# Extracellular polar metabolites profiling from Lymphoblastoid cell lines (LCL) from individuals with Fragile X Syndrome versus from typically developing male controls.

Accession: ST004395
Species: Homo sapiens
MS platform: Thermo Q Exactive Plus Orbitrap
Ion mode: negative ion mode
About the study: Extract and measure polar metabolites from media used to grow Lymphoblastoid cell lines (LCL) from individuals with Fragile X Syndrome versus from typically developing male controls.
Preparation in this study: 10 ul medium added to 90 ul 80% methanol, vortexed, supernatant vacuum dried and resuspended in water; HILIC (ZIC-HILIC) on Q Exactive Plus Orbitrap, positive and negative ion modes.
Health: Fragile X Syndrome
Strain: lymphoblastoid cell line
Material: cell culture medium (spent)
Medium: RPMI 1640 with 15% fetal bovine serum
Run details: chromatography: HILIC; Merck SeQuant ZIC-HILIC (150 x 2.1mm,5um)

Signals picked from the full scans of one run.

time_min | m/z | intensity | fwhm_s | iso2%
8.25 | 383.100 | 1.6e6 | 11 | 3
8.25 | 196.054 | 4.7e5 | 17 | -
8.28 | 124.006 | 1.1e7 | 16 | 5
8.28 | 106.040 | 6.8e6 | 47 | -
8.28 | 107.035 | 3.5e6 | 23 | -
8.28 | 109.039 | 2.4e6 | 17 | -
8.28 | 115.919 | 1.1e6 | 6 | -
8.28 | 131.035 | 9.5e5 | 6 | -
8.28 | 136.050 | 6.4e5 | 26 | -
8.28 | 128.053 | 5.6e5 | 6 | -
8.28 | 292.059 | 4.8e5 | 15 | -
8.28 | 150.066 | 4.7e5 | 41 | -
8.28 | 107.024 | 4.6e5 | 14 | -
8.30 | 113.034 | 1.0e6 | 6 | -
8.30 | 82.028 | 7.8e5 | 17 | -
8.30 | 125.034 | 6.5e5 | 20 | -
8.30 | 101.071 | 5.8e5 | 14 | -
8.33 | 145.061 | 1.2e8 | 16 | 1
8.33 | 127.050 | 1.1e7 | 10 | -
8.33 | 146.064 | 6.5e6 | 16 | -
8.33 | 167.043 | 7.7e5 | 20 | -
8.35 | 146.058 | 8.6e5 | 16 | -
8.35 | 313.113 | 1.8e6 | 18 | -
8.37 | 182.986 | 1.6e6 | 14 | -
8.37 | 114.018 | 1.1e6 | 7 | -
8.37 | 200.997 | 9.6e5 | 14 | -
8.37 | 131.035 | 8.2e5 | 21 | -
8.37 | 114.055 | 6.0e5 | 80 | -
8.40 | 100.932 | 2.7e6 | 16 | -
8.40 | 115.919 | 1.8e6 | 11 | -
8.40 | 98.023 | 7.1e5 | 76 | -
8.42 | 131.045 | 1.3e7 | 14 | -
8.42 | 113.034 | 2.5e6 | 13 | -
8.42 | 130.086 | 1.7e6 | 9 | -
8.44 | 134.894 | 1.8e6 | 21 | -
8.44 | 95.024 | 4.9e5 | 21 | -
8.44 | 230.039 | 4.8e5 | 13 | 14
8.47 | 299.097 | 1.1e6 | 10 | 1
8.49 | 94.979 | 5.7e6 | 6 | -
8.49 | 168.970 | 4.6e5 | 14 | -
